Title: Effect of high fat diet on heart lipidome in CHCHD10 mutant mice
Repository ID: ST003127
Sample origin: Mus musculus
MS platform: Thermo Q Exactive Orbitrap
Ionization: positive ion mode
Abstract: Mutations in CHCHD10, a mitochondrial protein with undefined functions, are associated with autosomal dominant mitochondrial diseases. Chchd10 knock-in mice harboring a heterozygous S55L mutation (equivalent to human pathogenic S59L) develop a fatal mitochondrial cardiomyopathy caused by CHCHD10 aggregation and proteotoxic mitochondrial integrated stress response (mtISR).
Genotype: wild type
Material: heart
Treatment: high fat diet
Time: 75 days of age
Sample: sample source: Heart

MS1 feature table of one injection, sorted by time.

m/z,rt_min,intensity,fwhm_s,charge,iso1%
933.5449,16.20,3.5e6,9,1,57
764.5563,16.20,3.0e6,13,-,-
803.5997,16.20,1.2e6,6,-,-
480.5492,16.22,6.6e5,12,-,-
870.5362,16.24,3.6e6,13,1,43
831.5692,16.24,2.0e6,12,-,-
762.5009,16.24,1.2e6,13,1,60
922.5790,16.24,1.2e6,10,1,69
696.4944,16.24,9.7e5,8,-,-
388.3416,16.24,5.6e5,9,-,-
778.5746,16.26,4.5e6,12,1,54
802.5944,16.26,2.0e6,12,-,-
841.5572,16.26,1.9e6,10,2,52
847.5228,16.26,5.6e5,8,-,-
794.5089,16.28,4.5e6,9,1,56
884.6112,16.28,2.0e6,13,-,-
714.5072,16.28,7.8e5,8,-,-
817.5586,16.28,7.5e5,7,-,-
939.5407,16.28,6.0e5,8,-,-
792.5893,16.30,5.1e6,15,1,57
913.5262,16.30,1.8e6,10,1,52
778.5381,16.30,8.2e5,8,-,-
828.6109,16.30,7.4e5,13,-,-
847.5336,16.30,6.6e5,12,-,-
810.4785,16.30,6.4e5,7,-,-
575.5030,16.30,5.3e5,6,-,-
955.5254,16.30,4.9e5,6,-,-
599.5021,16.30,4.9e5,7,-,-
728.5176,16.33,3.6e6,8,1,51
744.4927,16.33,7.7e5,8,-,-
1180.3360,16.33,7.1e5,5,-,-
777.0555,16.33,5.9e5,5,-,-
742.5318,16.35,3.0e6,10,1,35
522.5972,16.35,1.4e6,14,-,-
372.3184,16.35,1.1e6,23,-,-
862.6189,16.35,7.2e5,12,-,-
726.0581,16.35,6.2e5,5,-,-
880.5809,16.37,1.2e6,9,1,61
897.5456,16.37,5.0e5,7,-,-
850.6041,16.37,4.4e5,10,-,-
804.5903,16.39,1.7e6,13,1,53
781.5565,16.39,7.4e5,9,-,-
824.6157,16.39,5.9e5,8,-,-
551.5033,16.39,4.8e5,13,-,-
796.5834,16.41,1.9e6,17,1,55
752.5217,16.41,1.1e6,9,1,41
391.2840,16.41,7.1e5,10,-,-
730.5324,16.41,7.0e5,12,-,-
523.5995,16.41,6.1e5,10,-,-
794.5668,16.43,5.2e6,13,1,39
818.6060,16.43,1.1e6,10,-,-
816.5487,16.43,9.0e5,16,-,-
704.6595,16.43,8.7e5,8,-,-
704.4947,16.43,8.5e5,9,-,-
718.5128,16.43,6.8e5,7,-,-
863.5599,16.43,6.0e5,7,-,-
874.4936,16.45,2.4e6,8,1,53
754.5338,16.45,1.2e6,10,-,-
819.6079,16.45,9.5e5,8,-,-
789.5318,16.45,7.3e5,5,-,-
822.5951,16.45,6.7e5,5,-,-
531.4081,16.47,1.6e6,22,1,51
772.5790,16.47,6.2e5,13,-,-
752.5568,16.49,2.7e6,8,1,49
760.6248,16.49,2.0e6,8,1,49
862.5554,16.49,1.1e6,6,-,-
746.5127,16.51,5.7e6,11,-,-
766.5732,16.51,4.9e6,13,1,54
578.5208,16.53,1.3e6,11,-,-
820.5214,16.55,4.9e6,9,1,36
866.6239,16.57,1.9e6,11,-,-
577.5180,16.58,2.7e6,15,-,-
747.5144,16.58,2.4e6,13,-,-
850.5575,16.64,2.1e6,15,1,83
735.5136,16.68,1.7e6,10,-,-
925.5139,16.68,8.8e5,14,-,-
821.5856,16.70,5.9e6,15,1,35
645.5443,16.70,2.6e6,9,-,-
830.5650,16.72,5.6e6,16,-,-
341.3044,16.72,3.9e6,11,-,-
840.5728,16.72,1.7e6,7,-,-
988.6821,16.74,1.8e6,13,-,-
734.5100,16.76,2.9e6,13,-,-
831.5670,16.78,3.2e6,11,-,-
583.3235,16.78,1.8e6,8,-,-
768.5888,16.78,1.3e6,9,-,-
913.5792,16.79,4.5e6,11,1,79
531.4071,16.79,1.9e6,10,-,-
802.4741,16.79,1.4e6,8,-,-
764.4631,16.81,4.0e6,9,-,-
865.6410,16.81,2.2e6,10,1,61
816.5528,16.83,1.9e6,9,-,-
754.5761,16.85,6.3e5,5,-,-
891.6560,16.87,2.2e6,7,-,-
774.5427,16.95,3.2e6,9,-,-
791.6373,16.95,2.6e6,8,-,-
797.5294,16.95,1.5e6,7,-,-
722.5108,16.95,1.4e6,14,-,-
796.5245,17.00,3.7e6,8,-,-
551.5025,17.02,2.0e6,8,-,-
846.5978,17.08,4.5e6,15,1,60
862.6203,17.08,1.7e6,14,-,-
339.2888,17.08,7.6e5,10,-,-
842.6314,17.10,1.7e6,3,-,-
785.5277,17.12,5.5e6,13,-,-
706.5399,17.12,8.8e5,20,-,-
771.5139,17.14,4.3e6,13,1,51
700.2321,17.14,1.7e6,9,-,-
850.6518,17.14,9.4e5,8,-,-
826.5589,17.16,4.2e6,9,1,49
834.5264,17.16,1.1e6,14,-,-
858.5947,17.16,1.0e6,10,-,-
650.5212,17.16,8.0e5,6,-,-
909.5435,17.18,1.7e6,7,-,-
907.5937,17.18,1.1e6,7,-,-
804.5489,17.20,3.4e6,10,1,48
822.5409,17.20,2.9e6,13,1,63
824.6081,17.20,8.9e5,6,-,-
799.5473,17.21,1.1e6,9,1,74
690.5072,17.21,8.7e5,6,-,-
388.3415,17.21,7.3e5,8,-,-
727.5729,17.23,1.1e6,7,-,-
762.5039,17.25,6.1e6,9,1,55
724.5278,17.27,2.2e6,13,1,52
778.5726,17.27,6.8e5,9,-,-
778.4762,17.29,9.7e5,6,-,-
820.5467,17.31,5.1e6,14,1,56
599.5028,17.31,4.0e6,8,1,52
846.5413,17.31,2.4e6,13,-,-
774.5437,17.31,1.3e6,5,-,-
710.5124,17.31,1.1e6,10,-,-
831.5688,17.33,6.1e6,14,-,-
690.5421,17.33,1.7e6,13,-,-
847.5441,17.37,1.3e6,9,-,-
700.5693,17.37,5.6e5,8,-,-
778.5355,17.39,2.4e6,13,1,69
808.4378,17.39,1.3e6,9,-,-
804.4926,17.39,1.2e6,9,-,-
736.5289,17.39,1.2e6,8,-,-
691.5437,17.39,1.1e6,11,-,-
499.5213,17.39,9.1e5,10,-,-
788.5166,17.41,4.9e6,9,1,53
809.5236,17.41,3.3e6,13,-,-
867.6550,17.41,2.1e6,9,-,-
776.5963,17.41,1.7e6,11,-,-
749.6152,17.43,3.6e6,11,1,48
784.5232,17.43,2.9e6,10,-,-
653.5495,17.43,2.8e6,11,1,47
784.6803,17.43,1.9e6,8,-,-
913.5776,17.43,1.5e6,9,-,-
751.6003,17.43,1.5e6,7,-,-
930.6041,17.44,3.7e6,10,1,56
850.5559,17.44,2.6e6,8,1,66
856.5823,17.46,1.9e6,13,1,61
784.4872,17.46,1.7e6,10,-,-
838.6151,17.46,1.4e6,18,-,-
775.5911,17.48,2.9e6,16,-,-
814.5344,17.48,1.1e6,9,-,-
911.5612,17.50,3.2e6,9,-,-
804.5276,17.50,1.7e6,7,1,62
814.6106,17.52,8.0e5,13,-,-
752.6586,17.52,3.5e5,6,-,-
605.5401,17.54,3.2e6,22,-,-
810.6766,17.54,9.2e5,7,-,-
868.6028,17.54,8.4e5,16,-,-
820.5818,17.56,2.6e6,15,-,-
757.6295,17.56,1.2e6,16,-,-
651.5338,17.56,1.1e6,24,-,-
554.4780,17.56,4.4e5,9,-,-
886.6295,17.58,2.2e6,17,-,-
793.5142,17.58,2.0e6,7,-,-
531.4072,17.58,1.9e6,20,1,44
738.5050,17.58,1.7e6,8,1,56
818.5690,17.58,1.5e6,15,-,-
1191.7721,17.58,1.2e6,10,1,61
576.5710,17.58,1.0e6,6,-,-
844.6189,17.58,1.0e6,5,-,-
372.3188,17.58,1.0e6,12,-,-
738.6212,17.58,8.2e5,5,-,-
918.6052,17.60,1.5e6,10,-,-
692.5583,17.62,5.3e6,11,1,46
774.5895,17.62,3.6e6,10,-,-
575.5034,17.62,2.5e6,10,1,46
762.5427,17.62,1.1e6,10,-,-
918.6859,17.62,9.8e5,9,-,-
863.5636,17.62,7.7e5,9,-,-
429.3725,17.62,6.2e5,14,-,-
742.5706,17.62,5.5e5,6,-,-
586.4374,17.64,1.3e6,9,1,30
687.5586,17.64,7.0e5,7,-,-
730.5171,17.66,1.3e6,8,-,-
848.6141,17.66,1.1e6,13,-,-
825.6096,17.67,1.3e6,10,-,-
641.5498,17.67,1.1e6,11,-,-
887.6336,17.67,1.1e6,17,-,-
385.2732,17.69,4.8e6,11,1,30
508.2817,17.69,4.5e6,11,1,28
786.4811,17.69,4.1e6,11,1,59
518.4928,17.69,2.0e6,9,1,46
717.5569,17.69,9.3e5,9,-,-
819.5729,17.69,8.6e5,20,-,-
526.2926,17.71,3.8e6,10,1,26
364.2605,17.71,2.8e6,10,-,-
804.5519,17.71,2.4e6,14,1,56
601.5184,17.71,2.2e6,10,1,43
719.5763,17.71,2.0e6,15,-,-
536.5036,17.71,1.7e6,8,-,-
747.6014,17.71,1.5e6,8,-,-
653.5490,17.73,1.3e6,15,-,-
805.6424,17.73,8.9e5,6,-,-
391.2834,17.73,8.1e5,10,-,-
718.5719,17.77,4.6e6,15,-,-
875.6607,17.77,2.5e6,8,1,67
390.2765,17.77,1.2e6,8,-,-
860.5420,17.77,1.1e6,9,-,-
720.5820,17.77,7.5e5,5,-,-
633.5231,17.79,5.0e6,9,1,45
920.6006,17.79,1.1e6,5,-,-
812.4995,17.81,2.3e6,7,1,54
954.6078,17.83,3.2e6,7,1,55
756.5328,17.85,1.3e6,5,-,-
591.5339,17.87,2.7e6,8,1,51
774.5861,17.89,4.2e6,5,-,-
873.5563,17.89,2.1e6,7,-,-
769.5564,17.90,2.8e6,5,-,-
655.5663,17.94,5.4e6,10,1,50
933.6245,17.94,2.9e6,14,-,-
835.4492,17.96,3.1e6,10,-,-
834.7522,17.98,4.4e6,16,-,-
889.5793,17.98,3.3e6,10,-,-
915.5981,17.98,2.5e6,11,-,-
932.6238,18.00,5.7e6,14,-,-
924.5986,18.00,4.9e6,10,-,-
906.6048,18.02,6.0e6,14,1,39
800.5551,18.02,5.0e6,9,1,63
625.5196,18.02,2.2e6,10,-,-
570.5472,18.04,3.6e6,10,1,18
791.5761,18.04,1.9e6,14,-,-
710.5597,18.06,5.7e6,9,-,-
550.6275,18.06,5.1e6,13,1,52
780.5909,18.08,4.5e6,10,-,-
733.5460,18.08,2.7e6,7,-,-
651.5340,18.08,2.0e6,8,-,-
872.5521,18.10,6.2e6,20,1,54
769.5521,18.11,5.7e6,15,-,-
814.5307,18.11,2.2e6,5,-,-
740.5231,18.11,1.5e6,13,-,-
770.5104,18.11,1.2e6,7,-,-
762.4823,18.13,1.1e6,6,-,-
807.5720,18.15,2.0e6,16,-,-
531.4063,18.15,1.7e6,7,-,-
848.6131,18.15,1.4e6,8,-,-
603.5347,18.15,1.3e6,7,-,-
862.6303,18.17,6.3e6,14,1,58
762.5394,18.17,4.7e6,11,1,66
583.5077,18.19,3.5e6,8,1,33
781.5548,18.19,2.0e6,10,-,-
502.2924,18.21,1.1e6,7,-,-
717.5228,18.21,6.8e5,10,-,-
609.5234,18.23,2.4e6,9,-,-
484.2816,18.23,1.3e6,8,-,-
799.6027,18.25,3.7e6,11,1,46
798.5404,18.25,3.7e6,11,1,61
780.5521,18.25,3.2e6,10,-,-
818.5673,18.25,2.9e6,7,1,47
930.6056,18.25,2.3e6,3,-,-
890.6541,18.25,1.5e6,6,-,-
760.4714,18.27,6.6e6,7,-,-
760.7158,18.27,3.3e6,9,-,-
605.5494,18.27,3.2e6,8,1,57
865.5777,18.27,2.5e6,7,-,-
495.5261,18.29,2.6e6,7,-,-
882.6055,18.29,2.4e6,6,-,-
781.5921,18.31,3.2e6,7,-,-
530.5407,18.31,2.1e6,6,-,-
512.5304,18.33,4.9e6,8,-,-
780.5883,18.36,4.0e6,9,-,-
848.5550,18.40,3.8e6,7,-,-
858.5953,18.44,3.5e6,6,-,-
900.5944,18.44,2.7e6,7,-,-
730.5384,18.44,2.1e6,8,-,-
862.6304,18.48,3.7e6,14,-,-
908.6220,18.48,2.1e6,6,-,-
369.3512,18.48,2.0e6,3,-,-
893.6712,18.52,6.8e6,10,-,-
770.6044,18.52,4.8e6,13,1,47
779.5768,18.54,3.8e6,9,-,-
879.6559,18.54,2.2e6,8,-,-
631.5652,18.54,2.1e6,10,-,-
737.5763,18.54,1.7e6,6,-,-
830.5060,18.55,2.6e6,6,-,-
863.6332,18.55,2.5e6,6,-,-
815.6231,18.57,4.8e6,10,-,-
894.6764,18.57,4.0e6,9,-,-
632.5229,18.57,2.1e6,7,-,-
744.5905,18.57,1.5e6,14,-,-
742.5730,18.59,1.6e6,21,-,-
758.5680,18.63,6.6e6,8,1,53
606.5529,18.63,4.2e6,10,-,-
783.5728,18.63,3.2e6,11,-,-
756.5869,18.63,2.3e6,7,-,-
579.5350,18.67,3.8e6,8,1,24
1092.8467,18.67,2.7e6,8,-,-
841.5804,18.69,2.2e6,7,-,-
808.6182,18.69,9.2e5,15,-,-
802.5719,18.75,1.6e6,8,-,-
909.6045,18.76,1.6e6,6,-,-
824.5540,18.78,5.7e6,11,1,62
780.5506,18.78,3.8e6,8,1,70
772.5233,18.78,3.4e6,8,1,50
728.5526,18.78,2.7e6,22,1,40
816.5730,18.78,1.8e6,10,-,-
692.5211,18.80,5.0e6,7,1,43
807.5728,18.80,4.3e6,11,-,-
833.5852,18.80,3.0e6,8,-,-
810.6780,18.80,2.1e6,6,-,-
826.6223,18.80,1.2e6,8,-,-
609.5245,18.80,9.2e5,8,-,-
809.6488,18.82,4.0e6,11,-,-
782.5683,18.84,5.1e6,13,-,-
577.5192,18.84,1.5e6,5,-,-
803.5770,18.84,9.5e5,5,-,-
532.5515,18.84,4.9e5,5,-,-
846.6351,18.86,2.8e6,10,1,73
337.2728,18.86,1.0e6,6,-,-
806.5100,18.88,3.2e6,16,1,53
631.5656,18.88,2.6e6,8,1,58
855.6569,18.90,2.9e6,9,-,-
806.6035,18.90,1.6e6,10,-,-
630.5450,18.90,6.1e5,9,-,-
550.6282,18.90,6.0e5,9,-,-
341.3047,18.94,7.3e5,7,-,-
1048.8238,18.96,4.3e6,9,1,59
856.6583,18.96,1.9e6,11,-,-
764.5600,18.98,5.0e6,11,1,48
653.5491,18.98,2.8e6,11,1,61
926.6089,18.99,7.5e5,8,-,-
817.5530,19.01,1.3e6,11,-,-
669.3317,19.01,4.7e5,7,-,-
858.5966,19.03,6.7e6,15,1,56
874.5727,19.03,1.8e6,16,1,55
778.6502,19.05,2.3e6,8,-,-
773.5861,19.05,9.8e5,9,-,-
766.5713,19.07,3.1e6,10,1,48
728.5993,19.07,9.2e5,6,-,-
814.5411,19.09,2.6e6,10,1,52
850.5707,19.09,1.7e6,8,-,-
816.5848,19.09,1.4e6,6,-,-
700.5264,19.09,9.9e5,11,-,-
772.5774,19.11,2.9e6,9,-,-
832.5839,19.11,2.0e6,13,-,-
550.6272,19.11,1.1e6,9,-,-
848.6502,19.11,7.7e5,5,-,-
647.5030,19.13,2.5e6,8,1,34
772.6117,19.13,1.6e6,6,-,-
783.6378,19.13,9.4e5,10,-,-
764.6157,19.15,3.6e6,9,1,53
797.6535,19.15,3.4e6,9,1,59
845.6745,19.15,1.6e6,6,-,-
790.5706,19.15,1.1e6,11,1,66
782.5082,19.15,1.1e6,6,-,-
742.5738,19.15,7.9e5,5,-,-
502.4970,19.17,9.9e5,10,-,-
755.5672,19.21,2.8e6,11,-,-
708.5565,19.21,1.9e6,13,1,26
781.5718,19.21,1.5e6,7,-,-
641.5139,19.21,1.1e6,9,-,-
639.6403,19.21,5.1e5,10,-,-
877.6769,19.22,5.7e6,10,1,58
582.5082,19.22,5.4e6,10,1,40
385.2733,19.22,3.8e6,9,1,31
526.2925,19.22,3.5e6,10,1,31
392.2916,19.22,2.8e6,8,-,-
777.4650,19.22,2.1e6,8,-,-
863.6657,19.22,1.7e6,7,-,-
805.5835,19.22,1.2e6,10,-,-
508.2814,19.24,3.1e6,10,1,44
714.5392,19.24,1.7e6,8,-,-
1004.7942,19.26,5.0e6,10,1,69
611.5394,19.26,9.7e5,6,-,-
775.6322,19.26,5.7e5,10,-,-
775.5460,19.28,2.1e6,17,-,-
848.6503,19.28,1.3e6,15,1,82
547.4711,19.28,1.2e6,6,-,-
522.5960,19.28,9.7e5,10,-,-
888.6466,19.30,5.4e6,9,1,60
814.5099,19.30,4.2e6,11,1,40
667.5277,19.30,1.1e6,10,-,-
311.2576,19.30,3.4e5,15,-,-
372.3185,19.32,1.1e6,7,-,-
876.5867,19.34,1.9e6,12,1,56
586.5191,19.34,8.0e5,7,-,-
388.3411,19.34,6.8e5,22,-,-
808.6206,19.36,1.6e6,14,-,-
790.5326,19.36,1.6e6,14,-,-
668.5336,19.36,3.8e5,6,-,-
797.6525,19.38,1.6e6,9,-,-
820.5832,19.40,6.6e6,10,1,55
1178.7612,19.40,1.4e6,9,1,68
690.5770,19.42,2.5e6,9,-,-
